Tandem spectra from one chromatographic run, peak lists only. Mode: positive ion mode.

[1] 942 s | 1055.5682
[361.2398,24]
[413.2490,46]
[502.2769,69]
[554.2729,100]

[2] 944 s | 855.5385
[296.1658,25]
[340.2014,22]
[384.2528,17]
[428.2673,15]
[440.3263,22]
[471.3324,21]
[484.3472,38]
[528.3928,46]
[572.4235,35]
[616.4761,38]
[660.5261,16]
[676.5209,16]
[704.5185,100]
[707.4597,17]
[720.5049,21]
[721.4656,25]
[748.5475,21]
[764.5280,52]

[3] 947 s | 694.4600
[103.0388,100]
[104.0421,20]
[105.0428,8]
[121.0644,6]
[133.0855,7]
[147.0649,9]
[165.0906,6]
[247.2049,10]
[248.2090,8]
[291.2310,13]
[292.2344,11]
[293.2376,7]

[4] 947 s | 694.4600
[190.9885,5]
[235.0489,14]
[236.0633,9]
[237.0871,5]
[279.0872,6]
[291.1830,13]
[292.1718,14]
[293.1866,9]
[335.2258,6]
[336.2197,10]
[337.2164,7]
[550.3203,6]
[551.3079,11]
[676.4233,5]
[677.4641,100]

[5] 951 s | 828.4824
[194.9577,11]
[235.0325,8]
[238.9602,12]
[247.1170,15]
[255.1428,7]
[279.0498,6]
[283.0164,61]
[289.2635,6]
[291.1690,64]
[299.0951,9]
[317.1816,8]
[327.0620,18]
[335.1846,32]
[371.0790,8]
[415.1115,6]
[629.6027,8]
[685.3267,19]
[811.4089,100]

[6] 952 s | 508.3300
[184.0372,70]
[421.2722,16]
[490.3709,77]
[491.3371,37]
[508.3281,100]

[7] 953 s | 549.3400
[184.0234,100]
[185.0285,28]
[531.3194,6]
[532.3616,42]

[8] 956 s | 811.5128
[296.1721,36]
[340.2040,27]
[384.2244,23]
[428.2639,18]
[440.3116,31]
[471.2960,27]
[484.3497,58]
[515.3160,28]
[528.3828,44]
[572.4242,47]
[616.4492,21]
[632.4669,18]
[660.4582,100]
[676.4841,23]
[677.4166,27]
[704.4995,23]
[720.4924,60]
[794.5136,18]

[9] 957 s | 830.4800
[196.9941,11]
[235.0565,10]
[240.9992,10]
[247.1470,16]
[283.0534,21]
[285.0217,53]
[291.1802,68]
[292.2125,18]
[299.1705,9]
[317.2146,11]
[329.0803,18]
[335.2092,35]
[336.2019,12]
[373.1373,9]
[687.3301,22]
[812.4628,43]
[813.4592,100]
[814.5737,13]

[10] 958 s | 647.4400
[147.0333,5]
[165.0695,4]
[191.0294,8]
[209.0529,6]
[235.0791,32]
[247.1855,10]
[255.1295,5]
[279.0895,17]
[291.2156,51]
[317.2499,6]
[323.1835,8]
[335.2159,29]
[505.2815,33]
[587.4515,48]
[630.4595,82]
[631.4409,100]

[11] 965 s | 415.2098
[119.0450,100]
[126.9809,8]
[132.9957,5]
[277.0689,7]
[295.0779,27]
[398.2885,18]

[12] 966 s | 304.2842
[86.0091,5]
[88.1063,6]
[118.1488,5]
[122.0312,68]
[212.1961,20]
[233.1969,10]
[234.2305,7]
[242.2335,11]
[247.2546,4]
[248.1566,5]
[256.2472,100]
[285.2508,17]
[286.2703,58]
[287.1534,26]

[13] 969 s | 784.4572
[194.9855,13]
[235.0864,11]
[239.0019,15]
[247.1739,18]
[255.1214,8]
[273.1810,7]
[279.1330,8]
[283.0491,77]
[291.1888,82]
[299.1580,10]
[317.2361,10]
[327.0525,27]
[335.2308,46]
[371.1434,11]
[415.1035,8]
[641.3118,30]
[724.5403,8]
[767.4526,100]

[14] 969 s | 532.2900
[389.2916,29]
[390.2864,85]
[391.2516,100]
[391.8853,5]
[486.3582,4]

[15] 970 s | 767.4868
[296.1693,45]
[340.2004,31]
[384.2230,23]
[427.2955,20]
[440.3133,52]
[471.3001,38]
[472.3085,20]
[484.3507,46]
[515.3751,21]
[528.3952,56]
[572.4094,21]
[616.4506,100]
[632.4718,21]
[633.3971,25]
[660.4700,24]
[676.4604,56]
[704.4938,19]
[750.4896,24]

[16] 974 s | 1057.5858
[387.2296,57]
[389.2261,13]
[528.2618,100]
[529.1996,6]
[530.2397,33]

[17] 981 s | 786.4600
[183.9976,100]
[197.0652,7]
[235.1490,4]
[241.0623,4]
[244.2112,5]
[247.1486,11]
[283.1088,4]
[285.0402,22]
[291.1600,30]
[292.2444,6]
[329.0682,7]
[335.1851,14]
[601.5723,6]
[643.3120,13]
[768.5478,14]
[769.4518,51]

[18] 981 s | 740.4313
[150.9408,14]
[194.9735,12]
[235.0520,9]
[238.9971,14]
[247.1771,19]
[255.1004,7]
[283.0468,62]
[291.1897,77]
[299.1464,8]
[317.1793,7]
[327.0665,23]
[335.1948,37]
[371.0695,11]
[415.1065,7]
[597.2452,40]
[599.5333,7]
[722.5338,8]
[723.4157,100]

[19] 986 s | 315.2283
[89.1021,14]
[117.0172,87]
[120.9760,15]
[133.0143,60]
[165.0268,65]
[177.0503,19]
[187.0349,19]
[193.0439,12]
[195.1373,8]
[209.0679,100]
[221.0646,10]
[227.0838,18]
[245.1326,44]
[253.0497,8]
[259.0596,13]
[269.1808,9]
[271.1246,12]
[297.1400,50]

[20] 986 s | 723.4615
[239.0935,21]
[296.1433,51]
[310.1809,20]
[340.1990,40]
[384.2275,20]
[427.2954,25]
[428.2539,22]
[440.2975,42]
[471.3004,38]
[484.3444,55]
[515.2933,33]
[528.3754,21]
[572.4150,100]
[589.3539,24]
[616.4263,20]
[632.4456,46]
[660.4243,26]
[706.4474,32]

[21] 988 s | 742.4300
[121.0642,10]
[133.0857,6]
[147.0801,8]
[151.0154,24]
[152.0184,6]
[153.0123,100]
[153.0475,5]
[165.0903,11]
[184.0731,5]
[197.0383,6]
[247.2048,25]
[291.2313,28]

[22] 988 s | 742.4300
[152.9966,14]
[197.0375,9]
[241.0349,9]
[247.1883,12]
[255.1433,6]
[283.0941,9]
[284.0828,6]
[285.0792,48]
[291.2188,64]
[292.2702,9]
[299.1694,6]
[317.2302,7]
[329.1113,15]
[335.2555,32]
[373.0309,8]
[599.3127,34]
[724.5131,10]
[725.4579,100]

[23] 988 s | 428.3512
[98.9840,27]
[121.0641,6]
[133.0645,6]
[165.0907,5]
[187.0744,15]
[208.9524,8]
[209.1126,5]
[210.1847,8]
[270.2765,4]
[271.1532,8]
[309.2783,7]
[311.2942,6]
[325.6766,5]
[329.2091,6]
[359.0273,5]
[381.2177,10]
[382.2186,100]

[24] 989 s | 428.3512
[210.1085,6]
[243.1149,11]
[271.1131,13]
[299.0113,66]
[309.1897,6]
[318.8928,13]
[340.9338,14]
[354.4098,22]
[355.1789,64]
[372.1962,10]
[381.2140,11]
[382.2029,100]
[392.3247,6]
[393.3140,5]
[397.2708,38]
[410.3319,40]
[411.2340,37]
[419.9332,6]

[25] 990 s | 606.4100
[235.0469,29]
[236.0713,20]
[237.0800,9]
[265.1873,9]
[279.0845,13]
[280.1113,10]
[291.1931,26]
[292.1878,34]
[293.1879,14]
[335.2064,16]
[336.2253,25]
[337.2067,12]
[409.1614,10]
[461.2187,18]
[462.2252,48]
[463.2013,33]
[588.4062,70]
[589.3807,100]

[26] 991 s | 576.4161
[265.2398,4]
[288.3058,6]
[405.2408,8]
[435.2253,20]
[461.2599,20]
[487.3719,6]
[520.3361,25]
[521.2881,5]
[530.3438,11]
[531.3643,32]
[532.5633,7]
[533.2180,100]
[534.2036,11]
[540.2733,8]
[541.2902,10]
[558.3270,63]
[559.3156,73]
[567.2029,5]

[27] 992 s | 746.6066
[183.9729,50]
[605.5289,100]
[606.1836,4]
[729.5154,13]

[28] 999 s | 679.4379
[239.0971,22]
[252.1344,20]
[296.1589,57]
[340.1841,34]
[384.2435,25]
[396.2643,20]
[427.3019,30]
[440.3176,59]
[471.3315,40]
[484.3607,18]
[515.3248,34]
[528.4070,100]
[531.3028,44]
[572.4234,18]
[588.4044,39]
[616.3912,21]
[661.4220,28]
[662.4338,89]

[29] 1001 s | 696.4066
[150.9610,34]
[165.0090,7]
[194.9786,12]
[209.0468,8]
[235.0591,9]
[238.9801,12]
[247.1425,17]
[255.1457,8]
[279.1003,7]
[283.0210,64]
[291.1779,74]
[317.2679,7]
[327.0410,24]
[335.1983,40]
[371.0649,12]
[553.2048,64]
[678.7591,7]
[679.3938,100]

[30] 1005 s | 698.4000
[121.0645,12]
[133.0856,6]
[147.0800,7]
[151.0153,22]
[152.0187,6]
[153.0123,100]
[165.0907,13]
[197.0381,6]
[247.2050,21]
[291.2311,30]

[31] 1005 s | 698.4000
[150.9918,5]
[152.9516,27]
[164.9955,6]
[196.9886,7]
[209.0749,6]
[235.1009,5]
[241.0229,8]
[247.1869,11]
[283.0439,6]
[285.0522,42]
[291.2056,53]
[292.2147,7]
[317.2134,5]
[329.0862,14]
[335.2286,31]
[373.1314,7]
[555.2576,52]
[681.3447,100]

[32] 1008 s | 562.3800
[103.0388,100]
[104.0421,22]
[105.0428,12]
[121.0646,12]
[122.0679,5]
[147.0648,6]
[165.0906,10]
[166.0937,8]
[247.2049,8]
[248.2090,7]
[249.2117,5]
[291.2317,8]
[292.2342,10]
[293.2373,9]

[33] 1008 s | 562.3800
[165.0352,4]
[235.0616,9]
[236.0893,8]
[237.0627,6]
[291.1984,8]
[292.1968,10]
[293.1998,10]
[336.2403,5]
[337.2314,6]
[365.1674,9]
[417.2094,7]
[418.2020,29]
[419.1904,46]
[527.2938,5]
[544.3339,9]
[545.3742,100]

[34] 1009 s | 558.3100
[103.0386,7]
[119.0850,4]
[131.0853,5]
[133.0856,14]
[134.0886,4]
[415.2827,17]
[416.2857,15]
[417.2895,100]

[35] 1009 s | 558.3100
[415.2785,17]
[416.2944,18]
[417.2863,100]
[540.3561,5]
[541.4182,33]

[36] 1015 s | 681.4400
[296.1812,39]
[297.1630,38]
[298.1368,27]
[341.2103,22]
[385.2493,25]
[441.3054,22]
[442.3383,43]
[473.3365,37]
[486.3871,23]
[517.3555,30]
[529.3992,32]
[530.3915,100]
[547.3387,25]
[574.4517,23]
[590.4472,41]
[618.4326,29]
[663.3915,38]
[664.4075,43]

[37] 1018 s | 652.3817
[150.9460,42]
[165.0566,10]
[184.0205,19]
[195.0123,10]
[209.0513,15]
[235.0717,7]
[238.9738,12]
[247.1492,12]
[253.0693,7]
[259.1040,11]
[283.0408,48]
[291.1870,55]
[327.0392,20]
[335.2105,38]
[371.0912,6]
[509.2164,100]
[634.6651,13]
[635.3835,85]

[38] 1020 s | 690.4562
[183.9963,67]
[305.2263,13]
[341.3263,9]
[349.2913,10]
[437.2722,9]
[447.2755,13]
[505.5497,20]
[549.4850,27]
[587.3759,50]
[592.5205,15]
[599.4286,11]
[617.4012,16]
[634.3651,11]
[654.2444,12]
[655.4456,32]
[660.3664,15]
[672.3638,100]
[673.4026,65]

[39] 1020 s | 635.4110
[239.1217,18]
[252.1577,20]
[296.1774,46]
[310.2018,19]
[340.2285,40]
[396.2952,26]
[427.2530,29]
[440.3159,16]
[441.3324,31]
[471.3253,63]
[484.3871,94]
[487.3061,32]
[528.4147,16]
[544.4025,29]
[559.3499,28]
[572.3961,22]
[617.4237,75]
[618.4345,100]

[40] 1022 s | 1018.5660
[493.3338,46]
[549.3994,49]
[758.5805,19]
[777.5089,100]
[833.6017,73]
[876.8920,9]
[909.5933,16]
[933.5957,17]
[948.6904,9]
[955.8349,9]
[960.5483,11]
[972.5704,11]
[982.6185,17]
[983.6107,14]
[988.5263,18]
[1000.4509,86]
[1001.6473,62]
[1003.0726,10]

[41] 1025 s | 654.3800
[150.9453,23]
[152.9708,37]
[209.0522,21]
[247.1624,13]
[283.0325,21]
[285.0403,49]
[291.1816,64]
[292.1891,19]
[329.0611,19]
[335.2283,44]
[336.2114,16]
[509.1920,17]
[510.2163,40]
[511.2023,100]
[597.3319,18]
[598.3539,14]
[636.3341,57]
[637.3491,93]

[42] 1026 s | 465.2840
[237.1001,7]
[255.0942,4]
[353.1885,15]
[363.1514,4]
[391.2438,16]
[409.1801,6]
[419.2350,6]
[437.2685,100]
[447.3003,22]

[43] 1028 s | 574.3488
[184.0268,100]
[291.1772,5]
[431.2095,6]
[485.3466,71]
[529.3747,6]
[539.3856,9]
[556.3359,8]
[557.3534,36]

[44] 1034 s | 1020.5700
[265.2550,6]
[493.3244,23]
[494.3372,33]
[495.2339,17]
[549.3826,14]
[550.3643,28]
[551.3064,23]
[777.3790,11]
[778.4250,42]
[779.4397,100]
[833.7222,6]
[834.6583,31]
[835.4987,83]
[985.6072,4]
[1002.6857,12]
[1003.6125,40]

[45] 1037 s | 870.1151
[339.9589,15]
[496.0574,100]
[514.0450,8]
[853.1505,20]

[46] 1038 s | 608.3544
[150.9388,22]
[165.0468,10]
[195.0039,6]
[209.0502,9]
[238.9854,6]
[253.0627,6]
[283.0274,29]
[291.1911,29]
[327.0570,7]
[335.1977,12]
[465.1758,100]
[552.3455,7]
[590.5041,5]
[591.3444,43]

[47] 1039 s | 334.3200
[122.0672,44]
[123.0581,14]
[284.3065,6]
[285.3037,100]
[286.3214,4]
[315.3161,58]

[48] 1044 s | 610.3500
[150.9505,8]
[152.9456,22]
[165.0284,11]
[209.0689,10]
[253.0864,7]
[283.0362,7]
[284.0712,5]
[285.0408,28]
[291.1905,29]
[292.1971,7]
[329.0937,6]
[335.2158,13]
[355.0344,6]
[465.1823,10]
[466.2076,24]
[467.1814,100]
[592.3608,17]
[593.3370,48]

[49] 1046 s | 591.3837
[208.1101,9]
[239.1193,18]
[252.1335,10]
[283.0887,10]
[296.1812,50]
[334.1588,17]
[383.2784,19]
[427.2885,48]
[440.3134,100]
[443.2702,18]
[457.2815,12]
[484.4031,9]
[485.3607,26]
[500.3785,16]
[515.3408,44]
[528.3526,25]
[573.3549,9]
[574.4171,65]

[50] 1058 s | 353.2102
[227.0688,6]
[241.0596,12]
[269.1227,13]
[283.1379,8]
[297.1295,100]
[315.2017,10]
[325.1468,8]
[335.2358,47]
[336.2694,14]

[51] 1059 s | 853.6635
[285.0661,13]
[325.1235,10]
[459.1845,5]
[522.3415,84]
[523.4130,5]
[524.4070,22]
[569.2808,100]
[570.2681,14]
[609.3214,80]
[610.3085,13]
[741.3704,5]
[793.5135,29]
[836.5452,16]

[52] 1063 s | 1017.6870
[478.3150,15]
[496.3340,95]
[504.3361,11]
[510.3583,8]
[522.3483,100]
[536.3516,6]
[625.4714,37]
[679.4169,7]

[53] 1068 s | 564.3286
[150.9528,13]
[209.0542,8]
[283.0287,10]
[291.1808,6]
[335.2115,5]
[421.1299,100]
[547.2495,26]

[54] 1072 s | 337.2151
[201.1395,12]
[281.1788,100]
[301.2741,8]
[309.2190,6]
[319.2832,25]
[320.2971,9]

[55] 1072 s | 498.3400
[104.0734,6]
[184.0265,23]
[185.0284,10]
[186.0416,5]
[441.2310,13]
[442.2542,11]
[478.3734,4]
[479.3407,38]
[480.3564,100]
[481.3816,5]

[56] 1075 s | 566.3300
[152.9412,12]
[209.0598,8]
[285.0205,10]
[291.1787,5]
[335.1991,5]
[422.1768,7]
[423.1281,100]
[549.2858,26]

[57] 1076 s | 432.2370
[288.2217,4]
[316.2556,6]
[317.2523,4]
[320.8783,8]
[322.9633,8]
[361.2721,9]
[376.1555,10]
[400.2423,6]
[413.2625,6]
[414.2427,27]
[415.1969,100]
[416.0205,15]

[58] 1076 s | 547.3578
[290.1850,9]
[339.2491,11]
[352.2379,10]
[366.2734,12]
[371.2532,8]
[378.2145,27]
[383.2953,27]
[396.2899,45]
[399.2296,13]
[413.2453,17]
[424.3085,19]
[427.2639,11]
[440.4166,9]
[441.3319,75]
[456.3263,9]
[471.3456,100]
[484.3166,34]
[530.3472,41]

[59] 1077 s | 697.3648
[283.0526,4]
[292.2151,5]
[305.3039,16]
[323.2835,91]
[339.9654,21]
[573.4047,9]
[574.4001,31]
[599.5314,17]
[641.3737,7]
[667.4638,7]
[679.6317,31]
[680.3598,100]

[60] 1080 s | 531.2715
[119.0594,20]
[133.0221,19]
[235.1217,40]
[243.0709,17]
[261.0949,8]
[279.1073,11]
[291.2007,7]
[307.0967,40]
[373.1615,23]
[387.2019,37]
[388.2377,9]
[389.3055,100]
[390.3032,92]
[397.1982,29]
[411.1610,53]
[512.3403,11]
[513.3647,71]
[514.3549,26]

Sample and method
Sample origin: Homo sapiens
Instrument: LTQ Orbitrap Velos
Preparation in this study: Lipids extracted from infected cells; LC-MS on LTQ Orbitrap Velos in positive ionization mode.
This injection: strain: 2B4; dose: MOI 5; treatment: icSARS-CoV infection; time: 72 h post-infection; material: cells; method: lipidomics, positive ionization, LTQ Orbitrap Velos
Data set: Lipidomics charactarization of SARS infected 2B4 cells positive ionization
